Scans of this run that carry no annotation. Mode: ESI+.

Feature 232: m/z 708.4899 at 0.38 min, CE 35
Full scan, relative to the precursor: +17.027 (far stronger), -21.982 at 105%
| m/z | rel. int. |
|---|---|
| 708.4980 | 100 |
| 663.4583 | 92 |
| 648.8727 | 17 |
| 607.3950 | 50 |
| 592.5764 | 19 |
| 551.3311 | 43 |
| 495.2691 | 75 |
| 439.2069 | 53 |
| 383.1443 | 45 |
| 327.0785 | 22 |
| 159.0296 | 16 |
| 133.0863 | 44 |
| 89.0598 | 28 |

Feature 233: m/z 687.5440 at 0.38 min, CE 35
| m/z | rel. int. |
|---|---|
| 687.5410 | 100 |
| 650.5176 | 29 |
| 632.8041 | 26 |
| 578.8498 | 29 |
| 344.8653 | 25 |
| 246.2362 | 28 |
| 172.9140 | 25 |
| 156.1950 | 24 |
| 143.0487 | 25 |
| 133.0855 | 46 |
| 89.0593 | 67 |
| 81.9897 | 33 |

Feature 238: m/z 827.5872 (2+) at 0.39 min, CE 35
| m/z | rel. int. |
|---|---|
| 1481.8920 | 18 |
| 1124.1807 | 16 |
| 990.5444 | 15 |
| 526.9277 | 15 |
| 323.1184 | 13 |
| 308.4852 | 14 |
| 221.2956 | 13 |
| 189.1839 | 11 |
| 179.3244 | 13 |
| 178.5214 | 13 |
| 173.4662 | 62 |
| 173.4565 | 100 |
| 167.9923 | 13 |
| 137.8438 | 11 |

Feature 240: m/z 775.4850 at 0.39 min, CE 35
| m/z | rel. int. |
|---|---|
| 659.9528 | 54 |
| 253.9920 | 45 |
| 239.9096 | 48 |
| 162.1622 | 45 |
| 133.0855 | 43 |
| 101.0587 | 29 |
| 97.0013 | 28 |
| 89.0594 | 100 |

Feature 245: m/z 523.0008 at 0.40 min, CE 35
| m/z | rel. int. |
|---|---|
| 184.9841 | 67 |
| 167.8861 | 92 |
| 167.1180 | 67 |
| 153.8022 | 67 |
| 145.8379 | 68 |
| 133.0858 | 100 |
| 89.0594 | 100 |

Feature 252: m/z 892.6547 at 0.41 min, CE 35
| m/z | rel. int. |
|---|---|
| 892.6518 | 100 |
| 554.6343 | 51 |
| 456.7357 | 56 |
| 409.0987 | 63 |
| 346.1421 | 57 |
| 298.7620 | 54 |
| 294.2052 | 46 |
| 195.0790 | 42 |
| 193.8115 | 41 |
| 161.9424 | 47 |
| 135.1059 | 39 |
| 133.0854 | 47 |
| 113.0589 | 31 |

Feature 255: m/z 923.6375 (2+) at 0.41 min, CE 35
| m/z | rel. int. |
|---|---|
| 1514.0873 | 11 |
| 650.5428 | 9 |
| 585.0132 | 10 |
| 474.3584 | 9 |
| 349.5297 | 8 |
| 332.8659 | 9 |
| 321.1074 | 9 |
| 222.8246 | 8 |
| 203.8598 | 7 |
| 180.0576 | 8 |
| 177.1117 | 14 |
| 173.4673 | 15 |
| 173.4582 | 100 |
| 165.2027 | 7 |

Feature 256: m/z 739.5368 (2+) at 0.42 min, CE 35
| m/z | rel. int. |
|---|---|
| 1433.0111 | 8 |
| 1281.0690 | 9 |
| 1253.0421 | 9 |
| 1136.6285 | 8 |
| 645.6443 | 7 |
| 569.7530 | 8 |
| 416.0995 | 7 |
| 293.7658 | 9 |
| 204.7708 | 7 |
| 194.4044 | 7 |
| 173.4603 | 100 |
| 155.6866 | 7 |
| 149.1860 | 8 |
| 133.0853 | 7 |

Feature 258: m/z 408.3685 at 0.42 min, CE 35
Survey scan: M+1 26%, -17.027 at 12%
| m/z | rel. int. |
|---|---|
| 392.3472 | 56 |
| 366.9664 | 47 |
| 364.3119 | 56 |
| 309.1090 | 50 |
| 282.8146 | 50 |
| 252.8520 | 46 |
| 196.1253 | 65 |
| 195.1220 | 100 |
| 75.9271 | 54 |
| 74.9821 | 50 |

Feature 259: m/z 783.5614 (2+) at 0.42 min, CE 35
| m/z | rel. int. |
|---|---|
| 1522.0734 | 18 |
| 1438.8009 | 15 |
| 1414.2961 | 19 |
| 1299.6998 | 16 |
| 1274.8585 | 16 |
| 746.8668 | 17 |
| 437.8624 | 14 |
| 383.3322 | 15 |
| 349.8531 | 16 |
| 173.4609 | 100 |
| 147.3754 | 15 |
| 147.3649 | 22 |
| 147.3559 | 46 |
| 147.3461 | 20 |

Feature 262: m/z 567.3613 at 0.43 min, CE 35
| m/z | rel. int. |
|---|---|
| 469.4119 | 39 |
| 277.0172 | 37 |
| 274.1201 | 45 |
| 247.1516 | 43 |
| 164.9194 | 57 |
| 157.1698 | 41 |
| 133.0853 | 69 |
| 89.0595 | 100 |

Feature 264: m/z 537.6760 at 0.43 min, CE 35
| m/z | rel. int. |
|---|---|
| 449.1850 | 48 |
| 423.7673 | 51 |
| 207.9631 | 47 |
| 177.1118 | 100 |
| 167.1077 | 43 |
| 160.1717 | 44 |
| 141.0408 | 47 |
| 118.0473 | 51 |
| 116.9478 | 49 |
| 106.9305 | 49 |
| 89.0594 | 76 |
| 78.9666 | 54 |

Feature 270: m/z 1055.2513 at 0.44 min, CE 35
| m/z | rel. int. |
|---|---|
| 954.5647 | 100 |
| 948.2606 | 90 |
| 771.5991 | 86 |
| 501.8109 | 76 |
| 499.0293 | 81 |
| 430.4635 | 90 |
| 427.9955 | 85 |
| 294.3018 | 83 |
| 275.0141 | 98 |
| 244.1684 | 74 |
| 178.8380 | 72 |
| 168.0724 | 70 |
| 163.1163 | 67 |
| 155.1305 | 63 |

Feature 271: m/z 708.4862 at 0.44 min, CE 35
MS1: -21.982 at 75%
| m/z | rel. int. |
|---|---|
| 691.4659 | 23 |
| 663.4591 | 73 |
| 607.3947 | 54 |
| 578.7401 | 19 |
| 551.3318 | 46 |
| 544.3680 | 19 |
| 495.2698 | 100 |
| 439.2062 | 25 |
| 416.4715 | 18 |
| 368.8223 | 18 |
| 277.2171 | 18 |
| 233.1904 | 20 |
| 177.1130 | 27 |
| 89.0599 | 18 |

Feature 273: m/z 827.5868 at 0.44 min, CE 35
| m/z | rel. int. |
|---|---|
| 749.6755 | 97 |
| 617.7988 | 95 |
| 267.2992 | 100 |
| 195.1228 | 85 |
| 164.9193 | 91 |
| 111.0700 | 59 |
| 96.1083 | 59 |

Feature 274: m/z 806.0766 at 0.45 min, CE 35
| m/z | rel. int. |
|---|---|
| 769.7043 | 95 |
| 403.7725 | 80 |
| 324.1715 | 80 |
| 257.7998 | 94 |
| 219.1305 | 66 |
| 210.2651 | 64 |
| 186.0533 | 71 |
| 185.8905 | 63 |
| 177.1119 | 84 |
| 169.9175 | 75 |
| 133.0855 | 100 |
| 89.0595 | 93 |
| 87.0437 | 66 |

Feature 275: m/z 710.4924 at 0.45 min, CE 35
| m/z | rel. int. |
|---|---|
| 554.0193 | 42 |
| 312.7101 | 37 |
| 147.9584 | 38 |
| 133.0864 | 76 |
| 118.8599 | 44 |
| 89.0600 | 100 |
| 89.0570 | 44 |
| 89.0415 | 39 |
| 86.1004 | 41 |

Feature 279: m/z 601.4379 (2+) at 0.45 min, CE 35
| m/z | rel. int. |
|---|---|
| 764.7643 | 6 |
| 417.2600 | 9 |
| 416.2580 | 8 |
| 387.6726 | 7 |
| 216.6292 | 8 |
| 198.5160 | 6 |
| 177.1118 | 10 |
| 175.5048 | 5 |
| 175.3724 | 5 |
| 173.4596 | 100 |
| 171.0950 | 6 |
| 159.8860 | 5 |
| 133.2689 | 5 |
| 133.0856 | 22 |

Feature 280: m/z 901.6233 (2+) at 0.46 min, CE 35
| m/z | rel. int. |
|---|---|
| 1402.1782 | 12 |
| 1094.6476 | 10 |
| 868.7686 | 10 |
| 803.6454 | 12 |
| 620.6595 | 10 |
| 377.6791 | 11 |
| 330.5152 | 9 |
| 236.7633 | 8 |
| 184.6961 | 9 |
| 173.4672 | 37 |
| 173.4572 | 100 |
| 162.9619 | 7 |
| 148.2621 | 8 |

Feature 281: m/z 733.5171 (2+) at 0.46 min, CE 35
| m/z | rel. int. |
|---|---|
| 1399.0850 | 12 |
| 1325.0154 | 12 |
| 1078.0970 | 13 |
| 956.7944 | 12 |
| 735.4873 | 14 |
| 592.0638 | 11 |
| 456.0075 | 11 |
| 345.1575 | 12 |
| 224.8867 | 10 |
| 206.7755 | 10 |
| 173.4604 | 100 |
| 162.1210 | 8 |
| 133.0853 | 10 |
| 129.3361 | 9 |

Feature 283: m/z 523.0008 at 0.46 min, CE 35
| m/z | rel. int. |
|---|---|
| 467.9336 | 38 |
| 458.0965 | 38 |
| 349.6903 | 33 |
| 173.9744 | 41 |
| 164.9202 | 48 |
| 145.1404 | 32 |
| 133.0858 | 55 |
| 109.0040 | 36 |
| 89.0594 | 100 |
| 78.9917 | 45 |

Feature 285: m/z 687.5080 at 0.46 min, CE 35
| m/z | rel. int. |
|---|---|
| 553.7101 | 36 |
| 413.4507 | 34 |
| 387.3768 | 34 |
| 384.7633 | 36 |
| 296.9376 | 38 |
| 269.8475 | 34 |
| 262.9868 | 37 |
| 216.0701 | 35 |
| 133.0855 | 81 |
| 89.0593 | 100 |
| 80.0541 | 35 |

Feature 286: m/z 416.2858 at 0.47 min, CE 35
| m/z | rel. int. |
|---|---|
| 335.1374 | 85 |
| 302.1988 | 66 |
| 203.9930 | 67 |
| 170.8071 | 78 |
| 141.9386 | 87 |
| 137.9379 | 65 |
| 135.8877 | 63 |
| 109.0253 | 85 |
| 102.0783 | 71 |
| 89.0596 | 100 |
| 66.9913 | 71 |

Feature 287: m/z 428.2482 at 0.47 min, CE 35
| m/z | rel. int. |
|---|---|
| 382.6874 | 59 |
| 374.0867 | 50 |
| 232.7949 | 44 |
| 220.7500 | 47 |
| 219.9917 | 50 |
| 189.8533 | 43 |
| 164.9201 | 100 |
| 71.0314 | 47 |
| 69.9285 | 49 |

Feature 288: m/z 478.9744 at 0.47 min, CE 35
| m/z | rel. int. |
|---|---|
| 397.2651 | 63 |
| 339.9802 | 74 |
| 135.8306 | 56 |
| 89.0594 | 100 |
| 81.9348 | 48 |

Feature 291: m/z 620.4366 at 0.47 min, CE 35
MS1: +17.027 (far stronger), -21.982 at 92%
| m/z | rel. int. |
|---|---|
| 620.4418 | 100 |
| 603.4087 | 28 |
| 545.0709 | 11 |
| 491.2831 | 17 |
| 371.9875 | 13 |
| 361.7017 | 11 |
| 280.7360 | 12 |
| 280.7176 | 11 |
| 277.2156 | 23 |
| 233.1894 | 15 |
| 165.0908 | 13 |
| 133.0854 | 18 |
| 89.0594 | 27 |
| 87.0437 | 12 |

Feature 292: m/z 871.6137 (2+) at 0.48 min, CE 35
| m/z | rel. int. |
|---|---|
| 1588.2247 | 13 |
| 1259.8499 | 13 |
| 798.0781 | 12 |
| 737.0901 | 13 |
| 645.9807 | 13 |
| 535.1239 | 12 |
| 390.5038 | 13 |
| 268.2182 | 12 |
| 253.2892 | 11 |
| 239.4106 | 11 |
| 234.0217 | 10 |
| 196.5750 | 11 |
| 173.4665 | 62 |
| 173.4563 | 100 |

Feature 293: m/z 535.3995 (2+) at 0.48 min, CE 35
| m/z | rel. int. |
|---|---|
| 1068.2709 | 8 |
| 905.5691 | 8 |
| 606.9879 | 8 |
| 505.9118 | 9 |
| 297.6723 | 7 |
| 221.1380 | 9 |
| 212.6886 | 8 |
| 199.1257 | 10 |
| 194.9685 | 7 |
| 177.1118 | 16 |
| 173.4622 | 100 |
| 171.5398 | 7 |
| 145.6294 | 7 |
| 133.0855 | 38 |

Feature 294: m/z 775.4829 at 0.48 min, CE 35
| m/z | rel. int. |
|---|---|
| 746.5775 | 70 |
| 552.6407 | 82 |
| 422.7714 | 68 |
| 391.3357 | 81 |
| 330.3563 | 69 |
| 219.2440 | 68 |
| 213.7973 | 62 |
| 190.8247 | 68 |
| 189.0526 | 67 |
| 115.9983 | 48 |
| 102.0183 | 40 |
| 92.1129 | 32 |
| 89.0594 | 100 |

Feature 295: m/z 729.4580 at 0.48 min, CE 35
| m/z | rel. int. |
|---|---|
| 712.5712 | 87 |
| 596.7043 | 78 |
| 586.5331 | 73 |
| 312.1497 | 75 |
| 256.9884 | 61 |
| 164.9216 | 67 |
| 144.1049 | 60 |
| 133.0863 | 100 |

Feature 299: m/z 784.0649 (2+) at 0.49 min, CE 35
| m/z | rel. int. |
|---|---|
| 1447.6284 | 21 |
| 459.6451 | 19 |
| 417.5744 | 19 |
| 324.7031 | 19 |
| 320.4756 | 21 |
| 289.7701 | 20 |
| 262.3072 | 19 |
| 251.3415 | 17 |
| 244.0411 | 22 |
| 177.1122 | 17 |
| 173.4641 | 100 |
| 173.4548 | 38 |
| 167.5142 | 15 |
| 150.6206 | 15 |

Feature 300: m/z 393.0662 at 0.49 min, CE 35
| m/z | rel. int. |
|---|---|
| 248.9151 | 100 |
| 160.9088 | 85 |
| 115.0063 | 93 |
| 105.0945 | 98 |
| 64.8969 | 83 |

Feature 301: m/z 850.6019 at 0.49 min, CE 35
| m/z | rel. int. |
|---|---|
| 451.7919 | 100 |
| 416.0497 | 100 |
| 222.2418 | 88 |
| 208.9103 | 87 |
| 127.0454 | 65 |
| 105.0089 | 68 |
| 93.0365 | 50 |
| 89.0593 | 66 |

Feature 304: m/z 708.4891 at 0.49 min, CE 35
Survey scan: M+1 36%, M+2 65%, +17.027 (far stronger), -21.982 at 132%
| m/z | rel. int. |
|---|---|
| 708.4963 | 100 |
| 691.4667 | 33 |
| 663.4570 | 63 |
| 607.3912 | 41 |
| 551.3297 | 34 |
| 495.2696 | 90 |
| 449.8850 | 26 |
| 439.2053 | 54 |
| 383.1429 | 35 |
| 262.2293 | 21 |
| 227.2023 | 26 |
| 145.0596 | 21 |
| 133.0862 | 39 |
| 89.0598 | 34 |

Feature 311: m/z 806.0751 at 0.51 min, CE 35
| m/z | rel. int. |
|---|---|
| 705.2742 | 44 |
| 360.8025 | 39 |
| 342.6544 | 40 |
| 317.1586 | 42 |
| 310.9111 | 36 |
| 207.1144 | 36 |
| 133.0855 | 100 |
| 89.0594 | 67 |

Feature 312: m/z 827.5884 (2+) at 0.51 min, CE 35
| m/z | rel. int. |
|---|---|
| 1039.5437 | 18 |
| 1025.4862 | 20 |
| 652.9908 | 18 |
| 581.4149 | 19 |
| 520.4013 | 20 |
| 494.9373 | 19 |
| 482.0876 | 17 |
| 411.6429 | 16 |
| 398.5879 | 19 |
| 374.8061 | 18 |
| 221.1861 | 17 |
| 220.3312 | 16 |
| 173.4660 | 75 |
| 173.4563 | 100 |

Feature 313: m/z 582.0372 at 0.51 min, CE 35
| m/z | rel. int. |
|---|---|
| 463.0824 | 41 |
| 416.6558 | 41 |
| 216.0602 | 34 |
| 199.9168 | 36 |
| 166.8415 | 44 |
| 133.0857 | 61 |
| 96.1251 | 36 |
| 89.0594 | 100 |

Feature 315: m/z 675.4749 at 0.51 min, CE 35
| m/z | rel. int. |
|---|---|
| 243.1892 | 67 |
| 165.1905 | 71 |
| 151.0460 | 70 |
| 133.0856 | 90 |
| 89.0594 | 100 |

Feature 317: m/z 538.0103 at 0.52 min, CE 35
| m/z | rel. int. |
|---|---|
| 447.3017 | 45 |
| 357.2509 | 36 |
| 290.1196 | 33 |
| 266.7322 | 37 |
| 256.1994 | 34 |
| 89.0594 | 100 |
| 80.0496 | 37 |
| 78.8802 | 31 |

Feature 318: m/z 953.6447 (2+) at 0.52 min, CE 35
| m/z | rel. int. |
|---|---|
| 975.0175 | 11 |
| 800.5530 | 11 |
| 667.1102 | 10 |
| 601.4783 | 12 |
| 564.2235 | 9 |
| 498.8547 | 9 |
| 482.7076 | 9 |
| 466.0713 | 9 |
| 376.5777 | 9 |
| 182.7176 | 10 |
| 173.4617 | 100 |
| 153.6015 | 6 |

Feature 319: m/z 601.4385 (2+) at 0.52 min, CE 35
| m/z | rel. int. |
|---|---|
| 821.5250 | 21 |
| 605.1715 | 25 |
| 603.4085 | 23 |
| 417.2603 | 31 |
| 280.6223 | 22 |
| 221.1386 | 22 |
| 196.6788 | 20 |
| 173.4634 | 100 |
| 147.3792 | 21 |
| 147.3702 | 24 |
| 147.3597 | 58 |
| 147.3503 | 23 |
| 147.3394 | 22 |
| 133.0855 | 72 |

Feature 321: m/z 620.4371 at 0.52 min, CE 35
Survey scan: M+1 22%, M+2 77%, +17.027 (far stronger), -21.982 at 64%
| m/z | rel. int. |
|---|---|
| 620.4397 | 100 |
| 613.3850 | 14 |
| 612.1144 | 14 |
| 603.4078 | 26 |
| 522.6790 | 12 |
| 277.2157 | 13 |
| 252.0458 | 12 |
| 221.1386 | 12 |
| 173.0996 | 12 |
| 147.0803 | 13 |
| 133.0855 | 39 |
| 89.0594 | 33 |
| 81.9228 | 11 |

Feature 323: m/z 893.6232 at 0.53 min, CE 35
| m/z | rel. int. |
|---|---|
| 596.5824 | 97 |
| 583.5852 | 98 |
| 474.2961 | 100 |
| 269.9843 | 98 |
| 259.0757 | 86 |
| 197.1297 | 90 |
| 135.8792 | 64 |

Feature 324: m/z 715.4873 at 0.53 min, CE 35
| m/z | rel. int. |
|---|---|
| 680.4772 | 77 |
| 344.9139 | 67 |
| 239.9244 | 74 |
| 235.2319 | 69 |
| 234.2088 | 69 |
| 225.9576 | 65 |
| 143.8668 | 70 |
| 133.0866 | 100 |
| 102.9085 | 69 |
| 95.0174 | 66 |
| 87.0443 | 68 |

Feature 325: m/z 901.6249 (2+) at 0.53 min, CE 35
| m/z | rel. int. |
|---|---|
| 1489.9607 | 21 |
| 1436.3922 | 21 |
| 1209.1693 | 19 |
| 643.9473 | 19 |
| 605.6259 | 20 |
| 435.7375 | 20 |
| 276.2076 | 22 |
| 173.4641 | 100 |
| 173.4548 | 37 |
| 147.3736 | 23 |
| 147.3652 | 48 |
| 147.3544 | 60 |
| 147.3452 | 27 |
| 147.3362 | 27 |

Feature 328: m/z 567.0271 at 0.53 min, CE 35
| m/z | rel. int. |
|---|---|
| 554.1035 | 63 |
| 479.7659 | 59 |
| 474.0092 | 61 |
| 362.8654 | 68 |
| 307.1879 | 61 |
| 297.8382 | 53 |
| 294.8782 | 53 |
| 275.0092 | 67 |
| 194.0923 | 55 |
| 182.0843 | 56 |
| 168.8726 | 54 |
| 164.9202 | 100 |
| 89.0596 | 74 |
| 76.0436 | 58 |

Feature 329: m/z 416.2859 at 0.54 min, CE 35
| m/z | rel. int. |
|---|---|
| 177.1124 | 10 |
| 175.2108 | 9 |
| 173.4617 | 100 |
| 167.9781 | 10 |
| 146.4581 | 10 |
| 125.7298 | 10 |
| 82.1364 | 10 |

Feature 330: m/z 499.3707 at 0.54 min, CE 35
| m/z | rel. int. |
|---|---|
| 362.8655 | 84 |
| 164.9202 | 82 |
| 143.1283 | 63 |
| 137.9428 | 70 |
| 117.0197 | 58 |
| 89.0595 | 100 |

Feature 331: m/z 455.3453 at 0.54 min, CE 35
| m/z | rel. int. |
|---|---|
| 424.9266 | 71 |
| 142.1861 | 70 |
| 133.0856 | 100 |
| 80.8675 | 64 |

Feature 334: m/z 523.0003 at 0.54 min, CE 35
| m/z | rel. int. |
|---|---|
| 392.4689 | 55 |
| 233.9101 | 65 |
| 153.1148 | 57 |
| 133.0857 | 61 |
| 89.0594 | 100 |

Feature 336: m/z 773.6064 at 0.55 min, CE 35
| m/z | rel. int. |
|---|---|
| 773.6161 | 100 |
| 756.5875 | 75 |
| 713.9871 | 67 |
| 679.9975 | 75 |
| 577.6249 | 70 |
| 279.1855 | 65 |
| 218.1344 | 56 |
| 165.9318 | 66 |
| 133.0853 | 69 |
| 120.9611 | 39 |
| 107.9070 | 36 |
| 103.8478 | 37 |
| 102.0968 | 37 |
| 89.0594 | 76 |

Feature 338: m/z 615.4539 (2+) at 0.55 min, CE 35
| m/z | rel. int. |
|---|---|
| 1040.9838 | 26 |
| 472.0327 | 29 |
| 414.5981 | 26 |
| 405.4359 | 26 |
| 199.9219 | 26 |
| 177.1120 | 25 |
| 176.6947 | 26 |
| 173.4651 | 100 |
| 173.4557 | 80 |
| 170.9641 | 24 |
| 147.3682 | 44 |
| 147.3569 | 75 |
| 147.3483 | 45 |
| 133.0854 | 39 |

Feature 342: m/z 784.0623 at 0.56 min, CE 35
| m/z | rel. int. |
|---|---|
| 535.0918 | 83 |
| 451.5435 | 84 |
| 408.1639 | 83 |
| 384.1459 | 88 |
| 371.2837 | 78 |
| 332.1281 | 89 |
| 318.8099 | 79 |
| 177.1123 | 77 |
| 133.0853 | 100 |
| 132.9089 | 70 |
| 116.0238 | 47 |
| 89.0594 | 45 |
| 87.0437 | 48 |

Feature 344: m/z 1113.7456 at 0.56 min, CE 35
| m/z | rel. int. |
|---|---|
| 921.9652 | 89 |
| 705.6132 | 86 |
| 693.4087 | 79 |
| 572.2122 | 88 |
| 563.6189 | 82 |
| 493.8696 | 99 |
| 471.7076 | 100 |
| 440.5173 | 90 |
| 438.9778 | 81 |
| 438.2073 | 77 |
| 183.0330 | 73 |
| 173.1499 | 62 |

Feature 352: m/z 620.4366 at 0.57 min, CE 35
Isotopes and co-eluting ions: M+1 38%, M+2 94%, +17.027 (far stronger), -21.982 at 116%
| m/z | rel. int. |
|---|---|
| 620.4399 | 100 |
| 603.4088 | 41 |
| 515.3546 | 12 |
| 315.3870 | 13 |
| 277.2161 | 36 |
| 262.0002 | 16 |
| 239.7324 | 13 |
| 233.1892 | 26 |
| 217.1910 | 12 |
| 133.0854 | 35 |
| 89.9413 | 13 |
| 89.0594 | 27 |

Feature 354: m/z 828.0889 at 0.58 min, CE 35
| m/z | rel. int. |
|---|---|
| 601.7595 | 95 |
| 505.5694 | 90 |
| 423.7718 | 88 |
| 266.0945 | 100 |
| 172.1193 | 74 |
| 92.1189 | 41 |
| 89.0594 | 56 |

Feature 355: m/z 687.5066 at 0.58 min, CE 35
| m/z | rel. int. |
|---|---|
| 614.8979 | 46 |
| 577.2264 | 47 |
| 543.6163 | 42 |
| 528.0688 | 50 |
| 390.9703 | 42 |
| 350.8266 | 41 |
| 133.0856 | 95 |
| 103.0386 | 47 |
| 90.0894 | 38 |
| 89.0595 | 100 |

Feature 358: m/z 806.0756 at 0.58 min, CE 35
| m/z | rel. int. |
|---|---|
| 764.4249 | 54 |
| 714.9099 | 54 |
| 691.8906 | 51 |
| 641.3505 | 52 |
| 427.4384 | 54 |
| 292.2372 | 46 |
| 273.8296 | 50 |
| 227.0278 | 44 |
| 225.0485 | 47 |
| 172.0723 | 46 |
| 163.1998 | 47 |
| 133.0854 | 100 |
| 119.9187 | 38 |
| 89.0593 | 73 |

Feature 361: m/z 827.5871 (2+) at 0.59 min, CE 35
| m/z | rel. int. |
|---|---|
| 1609.1064 | 19 |
| 1541.7192 | 17 |
| 1384.0454 | 18 |
| 996.6624 | 17 |
| 875.7579 | 16 |
| 724.9494 | 15 |
| 546.7560 | 16 |
| 530.6804 | 14 |
| 527.1475 | 14 |
| 201.6190 | 14 |
| 186.5660 | 14 |
| 173.4660 | 80 |
| 173.4563 | 100 |
| 152.8664 | 13 |

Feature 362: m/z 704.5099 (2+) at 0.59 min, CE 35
| m/z | rel. int. |
|---|---|
| 1160.9780 | 30 |
| 597.5772 | 29 |
| 557.7855 | 33 |
| 502.0675 | 34 |
| 368.8264 | 26 |
| 351.2471 | 25 |
| 308.5878 | 32 |
| 173.4655 | 87 |
| 173.4560 | 100 |
| 147.3805 | 43 |
| 147.3713 | 42 |
| 147.3615 | 96 |
| 147.3512 | 56 |
| 147.3417 | 44 |

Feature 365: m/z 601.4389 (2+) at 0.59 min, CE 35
| m/z | rel. int. |
|---|---|
| 966.7162 | 12 |
| 736.3994 | 12 |
| 603.4057 | 12 |
| 595.6533 | 12 |
| 417.2588 | 11 |
| 283.0538 | 11 |
| 259.8356 | 12 |
| 179.8026 | 10 |
| 178.1366 | 10 |
| 177.1119 | 18 |
| 173.4633 | 100 |
| 134.6497 | 8 |
| 133.0856 | 29 |
| 115.8284 | 8 |

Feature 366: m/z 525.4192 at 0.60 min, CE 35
| m/z | rel. int. |
|---|---|
| 401.8619 | 36 |
| 381.7350 | 34 |
| 306.8520 | 56 |
| 267.9630 | 35 |
| 262.7795 | 34 |
| 178.0163 | 35 |
| 164.9200 | 83 |
| 133.0853 | 62 |
| 89.0594 | 100 |

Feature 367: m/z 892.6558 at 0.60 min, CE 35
| m/z | rel. int. |
|---|---|
| 712.1610 | 100 |
| 555.2743 | 98 |
| 415.7656 | 94 |
| 192.2164 | 71 |
| 133.0858 | 70 |
| 112.8716 | 64 |
| 109.0582 | 50 |

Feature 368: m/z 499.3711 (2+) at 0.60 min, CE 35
| m/z | rel. int. |
|---|---|
| 622.7640 | 23 |
| 569.2294 | 23 |
| 531.3699 | 23 |
| 412.1727 | 24 |
| 362.8652 | 26 |
| 294.8784 | 25 |
| 226.9507 | 35 |
| 173.4659 | 41 |
| 173.4569 | 100 |
| 164.9201 | 28 |
| 147.3694 | 33 |
| 147.3597 | 77 |
| 147.3497 | 35 |
| 133.0853 | 26 |

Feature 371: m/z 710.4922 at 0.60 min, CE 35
| m/z | rel. int. |
|---|---|
| 637.1411 | 37 |
| 604.5470 | 35 |
| 515.3555 | 37 |
| 447.8218 | 34 |
| 369.7138 | 33 |
| 173.9869 | 34 |
| 133.0866 | 100 |
| 106.8548 | 37 |
| 92.0513 | 35 |
| 89.0601 | 97 |
| 87.0444 | 39 |

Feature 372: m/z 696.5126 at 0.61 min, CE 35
| m/z | rel. int. |
|---|---|
| 617.6813 | 59 |
| 397.6887 | 53 |
| 206.8107 | 54 |
| 206.2426 | 58 |
| 133.0858 | 68 |
| 92.9860 | 49 |
| 89.0595 | 100 |
| 82.0003 | 47 |

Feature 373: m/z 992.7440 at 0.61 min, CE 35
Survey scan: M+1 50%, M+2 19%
| m/z | rel. int. |
|---|---|
| 642.5314 | 85 |
| 574.3578 | 85 |
| 372.8850 | 87 |
| 367.0951 | 74 |
| 298.0096 | 77 |
| 232.9691 | 100 |

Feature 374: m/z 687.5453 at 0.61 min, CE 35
| m/z | rel. int. |
|---|---|
| 687.5469 | 57 |
| 391.0590 | 35 |
| 147.9476 | 32 |
| 133.0855 | 100 |
| 123.0412 | 32 |
| 95.9176 | 31 |
| 89.0593 | 76 |

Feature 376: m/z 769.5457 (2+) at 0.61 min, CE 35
| m/z | rel. int. |
|---|---|
| 1514.2189 | 16 |
| 1222.2301 | 13 |
| 1200.7301 | 15 |
| 917.5690 | 17 |
| 865.4546 | 14 |
| 769.5468 | 25 |
| 625.8035 | 13 |
| 561.5980 | 13 |
| 221.1376 | 24 |
| 177.1117 | 53 |
| 173.4667 | 40 |
| 173.4573 | 100 |
| 139.5932 | 12 |
| 133.0855 | 97 |

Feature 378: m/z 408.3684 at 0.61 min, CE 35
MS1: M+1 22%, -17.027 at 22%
| m/z | rel. int. |
|---|---|
| 272.2148 | 53 |
| 267.0361 | 65 |
| 195.1227 | 100 |
| 167.2116 | 63 |
| 110.8599 | 55 |
| 89.0594 | 72 |
| 84.0673 | 59 |

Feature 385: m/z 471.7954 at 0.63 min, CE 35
| m/z | rel. int. |
|---|---|
| 365.9414 | 51 |
| 290.2008 | 46 |
| 272.1783 | 50 |
| 266.9555 | 47 |
| 194.7855 | 41 |
| 89.0594 | 100 |

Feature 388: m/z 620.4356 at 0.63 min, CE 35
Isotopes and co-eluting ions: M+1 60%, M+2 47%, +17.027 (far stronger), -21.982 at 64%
| m/z | rel. int. |
|---|---|
| 620.4393 | 100 |
| 603.4092 | 32 |
| 522.2387 | 14 |
| 325.9651 | 11 |
| 321.2418 | 20 |
| 318.3621 | 13 |
| 233.1886 | 17 |
| 222.0340 | 11 |
| 133.0856 | 33 |
| 105.9654 | 12 |
| 98.8759 | 12 |
| 89.0594 | 28 |

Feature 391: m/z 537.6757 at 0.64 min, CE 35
| m/z | rel. int. |
|---|---|
| 470.9264 | 44 |
| 461.2419 | 41 |
| 455.7941 | 47 |
| 381.7986 | 40 |
| 361.0140 | 49 |
| 230.7440 | 47 |
| 163.1231 | 41 |
| 152.0139 | 43 |
| 137.8639 | 38 |
| 133.0855 | 100 |
| 89.0594 | 58 |
| 73.0280 | 45 |

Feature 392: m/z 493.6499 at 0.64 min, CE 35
| m/z | rel. int. |
|---|---|
| 345.9096 | 40 |
| 266.8371 | 36 |
| 144.1818 | 40 |
| 133.0851 | 52 |
| 89.0594 | 100 |
| 73.0282 | 38 |

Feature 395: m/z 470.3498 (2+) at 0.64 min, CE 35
| m/z | rel. int. |
|---|---|
| 517.7954 | 19 |
| 490.9291 | 20 |
| 362.7233 | 19 |
| 173.4661 | 61 |
| 173.4567 | 100 |
| 165.0499 | 15 |
| 164.9201 | 15 |
| 161.0350 | 14 |
| 141.7224 | 13 |
| 127.0815 | 13 |
| 119.5921 | 13 |
| 112.0725 | 13 |
| 106.2335 | 14 |
| 104.7734 | 14 |

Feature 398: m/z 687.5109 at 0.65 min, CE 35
| m/z | rel. int. |
|---|---|
| 525.0175 | 39 |
| 435.0528 | 42 |
| 366.0585 | 39 |
| 296.3652 | 42 |
| 291.8617 | 37 |
| 268.9124 | 39 |
| 151.1598 | 38 |
| 133.0857 | 67 |
| 89.0595 | 100 |
| 88.9050 | 35 |

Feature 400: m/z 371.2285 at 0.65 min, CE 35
| m/z | rel. int. |
|---|---|
| 268.2629 | 72 |
| 251.2004 | 52 |
| 164.9197 | 67 |
| 129.0544 | 48 |
| 111.0436 | 100 |
| 101.0595 | 51 |

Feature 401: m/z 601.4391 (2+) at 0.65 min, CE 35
| m/z | rel. int. |
|---|---|
| 1056.1190 | 13 |
| 886.1556 | 12 |
| 585.4490 | 14 |
| 574.6639 | 12 |
| 456.0760 | 11 |
| 416.2548 | 11 |
| 388.5454 | 11 |
| 347.0859 | 11 |
| 288.1976 | 11 |
| 245.0454 | 10 |
| 177.1119 | 24 |
| 173.4667 | 26 |
| 173.4580 | 100 |
| 133.0854 | 41 |

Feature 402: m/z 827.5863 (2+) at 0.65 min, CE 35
| m/z | rel. int. |
|---|---|
| 1053.9785 | 14 |
| 465.4586 | 16 |
| 362.7574 | 13 |
| 284.7549 | 14 |
| 249.2583 | 14 |
| 247.8723 | 12 |
| 246.1740 | 12 |
| 244.2483 | 13 |
| 243.9734 | 14 |
| 230.7297 | 14 |
| 173.6621 | 11 |
| 173.4593 | 100 |

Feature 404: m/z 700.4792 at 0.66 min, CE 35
| m/z | rel. int. |
|---|---|
| 683.5390 | 44 |
| 408.0477 | 28 |
| 397.0199 | 29 |
| 177.1129 | 33 |
| 147.9640 | 28 |
| 133.0865 | 94 |
| 89.0601 | 100 |
| 87.0444 | 34 |

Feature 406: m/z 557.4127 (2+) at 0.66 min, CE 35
| m/z | rel. int. |
|---|---|
| 620.4897 | 12 |
| 546.3571 | 10 |
| 544.1474 | 11 |
| 459.2286 | 10 |
| 380.9579 | 12 |
| 358.3364 | 10 |
| 336.8047 | 12 |
| 324.3731 | 11 |
| 305.7066 | 10 |
| 177.1114 | 16 |
| 173.4616 | 100 |
| 168.4200 | 8 |
| 133.0855 | 40 |
| 114.7982 | 8 |

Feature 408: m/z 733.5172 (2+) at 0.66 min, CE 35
| m/z | rel. int. |
|---|---|
| 1409.2368 | 10 |
| 1203.8132 | 9 |
| 822.3493 | 9 |
| 735.0215 | 7 |
| 690.9164 | 8 |
| 561.8224 | 9 |
| 539.3481 | 7 |
| 476.2495 | 8 |
| 358.5730 | 8 |
| 237.2491 | 7 |
| 220.2436 | 7 |
| 178.5715 | 7 |
| 173.4613 | 100 |
| 133.0856 | 11 |

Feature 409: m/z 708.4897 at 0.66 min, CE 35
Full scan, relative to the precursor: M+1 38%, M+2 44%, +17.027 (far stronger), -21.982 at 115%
| m/z | rel. int. |
|---|---|
| 708.4972 | 100 |
| 663.4566 | 32 |
| 551.3348 | 21 |
| 499.4229 | 13 |
| 495.2686 | 52 |
| 439.2067 | 20 |
| 419.4227 | 12 |
| 383.1433 | 13 |
| 245.8914 | 13 |
| 228.9418 | 14 |
| 227.2017 | 16 |
| 133.0864 | 21 |
| 89.0599 | 15 |
| 81.9085 | 11 |

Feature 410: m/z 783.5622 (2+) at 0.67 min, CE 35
| m/z | rel. int. |
|---|---|
| 1524.7983 | 22 |
| 1522.0603 | 31 |
| 649.6001 | 19 |
| 295.4381 | 19 |
| 263.8318 | 18 |
| 173.4667 | 40 |
| 173.4573 | 100 |
| 161.7750 | 18 |
| 147.3783 | 18 |
| 147.3700 | 25 |
| 147.3595 | 55 |
| 147.3501 | 38 |
| 147.3403 | 21 |
| 133.0854 | 17 |

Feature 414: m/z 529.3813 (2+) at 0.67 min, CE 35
| m/z | rel. int. |
|---|---|
| 1047.8358 | 9 |
| 974.6293 | 9 |
| 932.6668 | 9 |
| 757.1336 | 8 |
| 549.6612 | 8 |
| 531.0399 | 8 |
| 496.0349 | 10 |
| 385.8886 | 8 |
| 291.2303 | 8 |
| 195.4496 | 8 |
| 173.4631 | 100 |
| 173.4538 | 14 |
| 161.4512 | 8 |
| 133.0856 | 12 |

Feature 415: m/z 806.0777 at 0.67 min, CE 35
| m/z | rel. int. |
|---|---|
| 803.0773 | 68 |
| 630.4620 | 67 |
| 621.6469 | 74 |
| 330.9777 | 62 |
| 264.2473 | 63 |
| 255.2750 | 61 |
| 220.1646 | 57 |
| 141.8980 | 43 |
| 133.0856 | 89 |
| 89.0594 | 100 |
| 87.0437 | 38 |

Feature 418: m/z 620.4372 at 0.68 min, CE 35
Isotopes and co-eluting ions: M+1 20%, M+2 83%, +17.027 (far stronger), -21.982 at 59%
| m/z | rel. int. |
|---|---|
| 620.4391 | 100 |
| 603.4091 | 37 |
| 417.8362 | 10 |
| 385.0429 | 12 |
| 319.7004 | 10 |
| 277.2153 | 29 |
| 271.1687 | 12 |
| 259.0025 | 12 |
| 233.1894 | 16 |
| 153.0566 | 12 |
| 149.0648 | 10 |
| 133.0856 | 29 |
| 121.0644 | 12 |
| 89.0594 | 20 |

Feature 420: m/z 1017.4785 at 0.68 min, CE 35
| m/z | rel. int. |
|---|---|
| 979.2726 | 91 |
| 896.9103 | 93 |
| 804.8879 | 100 |
| 498.2739 | 88 |
| 298.8099 | 81 |
| 290.9911 | 80 |
| 188.2237 | 77 |
| 186.9687 | 68 |
| 172.9592 | 67 |

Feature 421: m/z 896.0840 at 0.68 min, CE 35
| m/z | rel. int. |
|---|---|
| 682.2203 | 93 |
| 500.0644 | 100 |
| 406.1041 | 94 |
| 303.3349 | 99 |
| 287.9405 | 84 |
| 187.7732 | 81 |
| 133.1517 | 60 |
| 122.0358 | 51 |
| 117.8430 | 70 |

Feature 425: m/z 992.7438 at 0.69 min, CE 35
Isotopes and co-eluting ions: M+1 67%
| m/z | rel. int. |
|---|---|
| 913.6799 | 97 |
| 812.2170 | 100 |
| 793.3913 | 91 |
| 707.4201 | 93 |
| 628.7800 | 95 |
| 514.2271 | 84 |
| 376.1856 | 74 |
| 364.9707 | 85 |
| 326.9474 | 79 |
| 144.1337 | 73 |
| 143.9912 | 78 |
| 141.9635 | 71 |
| 137.1497 | 68 |
| 128.9750 | 63 |

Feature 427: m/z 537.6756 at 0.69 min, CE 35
| m/z | rel. int. |
|---|---|
| 384.8804 | 38 |
| 313.3855 | 33 |
| 219.7835 | 36 |
| 143.9196 | 37 |
| 133.0855 | 63 |
| 89.0595 | 100 |

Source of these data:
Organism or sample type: Homo sapiens
Acquired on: Obitrap ID-X Tribrid
Sample: decomposition stage: Skeletonised; clinical group: deceased body donor; method: reversed-phase C18, positive ESI, lipidomics; material: tibial bone; time: 219 days post-mortem
Data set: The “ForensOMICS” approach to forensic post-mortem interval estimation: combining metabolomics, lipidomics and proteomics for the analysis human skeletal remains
